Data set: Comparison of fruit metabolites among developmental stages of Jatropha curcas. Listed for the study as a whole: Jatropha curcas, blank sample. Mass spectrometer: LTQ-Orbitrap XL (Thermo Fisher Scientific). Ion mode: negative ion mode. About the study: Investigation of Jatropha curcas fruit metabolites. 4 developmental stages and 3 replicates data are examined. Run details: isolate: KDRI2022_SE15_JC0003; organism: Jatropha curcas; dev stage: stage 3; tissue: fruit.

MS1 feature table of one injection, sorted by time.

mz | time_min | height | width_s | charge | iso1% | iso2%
568.070 | 9.49 | 8.7e5 | 32 | 1 | 23 | 64
875.323 | 9.49 | 8.4e5 | 43 | 1 | 38 | -
394.107 | 9.52 | 1.2e6 | 40 | 1 | 16 | 5
207.059 | 9.58 | 9.4e5 | 35 | - | - | -
179.056 | 9.61 | 1.1e7 | 19 | 1 | 0 | -
723.218 | 9.61 | 1.6e6 | 7 | - | - | -
134.047 | 9.61 | 1.3e6 | 5 | - | - | -
269.087 | 9.61 | 1.1e6 | 7 | - | - | -
662.100 | 9.64 | 1.2e6 | 7 | - | - | -
133.050 | 9.64 | 1.1e6 | 7 | - | - | -
203.019 | 9.66 | 2.6e6 | 7 | 1 | 5 | -
111.009 | 9.69 | 4.1e6 | 7 | 1 | 3 | -
191.019 | 9.72 | 4.7e7 | 10 | 1 | 7 | 1
383.046 | 9.72 | 4.3e6 | 8 | 1 | 10 | 2
1021.345 | 9.72 | 1.1e6 | 10 | 1 | 41 | 16
179.056 | 9.92 | 1.2e7 | 28 | - | - | -
528.164 | 10.21 | 1.5e6 | 109 | - | - | -
161.045 | 10.30 | 2.4e6 | 32 | - | - | -
394.107 | 10.36 | 1.3e6 | 164 | - | - | -
264.967 | 10.36 | 8.6e5 | 277 | - | - | -
179.056 | 10.51 | 1.2e7 | 7 | - | - | -
179.056 | 10.57 | 1.1e7 | 9 | - | - | -
348.101 | 10.60 | 6.2e6 | 164 | - | - | -
568.070 | 10.60 | 1.0e6 | 160 | - | - | -
611.143 | 10.63 | 2.0e6 | 14 | 1 | 19 | 7
207.059 | 10.63 | 1.2e6 | 83 | - | - | -
218.962 | 10.92 | 6.2e6 | 314 | - | - | -
697.210 | 10.95 | 1.0e6 | 162 | - | - | -
179.056 | 10.98 | 9.5e6 | 7 | - | - | -
162.953 | 10.98 | 1.0e6 | 235 | - | - | -
349.105 | 11.04 | 1.0e6 | 164 | - | - | -
220.959 | 11.39 | 3.9e6 | 316 | - | - | -
875.324 | 11.42 | 9.0e5 | 165 | - | - | -
179.056 | 11.45 | 8.8e6 | 7 | - | - | -
289.067 | 11.63 | 7.4e6 | 9 | 1 | 9 | 1
463.030 | 11.63 | 1.1e6 | 9 | 1 | 18 | 63
279.038 | 11.63 | 1.0e6 | 11 | 1 | 9 | 29
243.062 | 11.65 | 3.8e6 | 9 | 1 | 8 | 1
592.170 | 11.65 | 2.6e6 | 9 | 1 | 24 | 4
147.030 | 11.74 | 9.3e5 | 11 | 1 | 5 | -
117.019 | 11.77 | 4.9e6 | 7 | - | - | -
466.127 | 11.86 | 9.7e5 | 11 | 1 | 16 | -
207.059 | 12.18 | 1.1e6 | 79 | 1 | 10 | -
162.953 | 12.24 | 9.9e5 | 72 | 1 | 7 | -
515.160 | 12.24 | 8.3e5 | 9 | 1 | 20 | -
160.956 | 12.27 | 1.7e6 | 169 | - | - | -
161.045 | 12.30 | 4.9e6 | 65 | 1 | 5 | -
493.118 | 12.30 | 1.6e6 | 7 | 1 | 15 | -
464.112 | 12.33 | 1.0e6 | 12 | 1 | 17 | -
115.004 | 12.36 | 1.9e6 | 11 | 1 | 3 | -
573.075 | 12.36 | 1.1e6 | 7 | 1 | 18 | -
179.056 | 12.39 | 1.1e7 | 62 | - | - | -
312.094 | 12.39 | 4.3e6 | 9 | 1 | 10 | -
367.043 | 12.51 | 1.3e6 | 10 | 1 | 12 | 30
394.062 | 12.51 | 8.7e5 | 34 | 1 | 12 | -
680.175 | 12.53 | 3.5e6 | 10 | 1 | 28 | 5
551.035 | 12.53 | 1.9e6 | 31 | 1 | 20 | -
493.119 | 12.56 | 9.1e5 | 11 | 1 | 19 | -
331.066 | 12.72 | 6.8e7 | 26 | 1 | 14 | 2
995.213 | 12.72 | 1.2e7 | 16 | 1 | 34 | 10
663.140 | 12.74 | 1.1e8 | 17 | 1 | 29 | 7
1327.287 | 12.74 | 3.1e6 | 13 | 2 | 99 | -
1493.323 | 12.74 | 2.1e6 | 13 | 2 | 125 | -
680.175 | 12.85 | 3.7e6 | 12 | 1 | 28 | 5
553.032 | 12.85 | 1.1e6 | 13 | 1 | 24 | 15
160.956 | 13.05 | 1.7e6 | 53 | - | - | -
325.113 | 13.22 | 1.6e6 | 9 | 1 | 8 | -
663.139 | 13.25 | 1.5e6 | 12 | 1 | 25 | 9
169.014 | 13.31 | 1.5e6 | 16 | 1 | 5 | -
244.986 | 13.42 | 5.9e6 | 16 | 2 | 17 | -
490.979 | 13.42 | 5.6e6 | 16 | 1 | 11 | 8
411.023 | 13.42 | 1.3e6 | 16 | - | - | -
241.002 | 13.42 | 8.9e5 | 14 | - | - | -
113.024 | 13.51 | 8.9e5 | 45 | - | - | -
113.024 | 13.60 | 8.8e5 | 7 | - | - | -
225.061 | 13.66 | 2.6e7 | 195 | - | - | -
179.056 | 13.66 | 1.2e7 | 19 | - | - | -
161.045 | 13.66 | 3.1e6 | 62 | - | - | -
331.066 | 13.77 | 1.3e7 | 10 | 1 | 13 | 1
663.139 | 13.77 | 9.9e5 | 9 | 1 | 30 | -
680.175 | 13.80 | 1.8e6 | 12 | 1 | 25 | 5
271.045 | 13.80 | 8.9e5 | 9 | 1 | 9 | -
113.024 | 13.80 | 8.4e5 | 16 | - | - | -
160.956 | 13.83 | 1.8e6 | 28 | - | - | -
697.210 | 13.83 | 1.3e6 | 76 | - | - | -
207.059 | 13.83 | 1.2e6 | 80 | - | - | -
568.070 | 13.83 | 1.1e6 | 76 | 1 | 26 | 73
349.105 | 13.83 | 8.7e5 | 80 | - | - | -
493.118 | 13.86 | 1.8e6 | 9 | 1 | 18 | -
348.101 | 13.95 | 5.9e6 | 80 | - | - | -
394.107 | 13.95 | 1.2e6 | 80 | - | - | -
528.164 | 13.95 | 1.1e6 | 76 | 1 | 20 | 3
161.045 | 14.03 | 3.1e6 | 44 | - | - | -
323.134 | 14.06 | 8.8e5 | 7 | 1 | 13 | -
592.159 | 14.12 | 2.3e6 | 10 | 1 | 25 | 3
243.050 | 14.15 | 1.3e7 | 10 | 1 | 10 | 1
487.108 | 14.15 | 5.8e6 | 8 | 1 | 17 | 3
692.175 | 14.15 | 1.2e6 | 12 | 1 | 31 | 6
423.113 | 14.15 | 1.2e6 | 10 | 1 | 15 | -
343.066 | 14.18 | 1.5e7 | 8 | 1 | 14 | 1
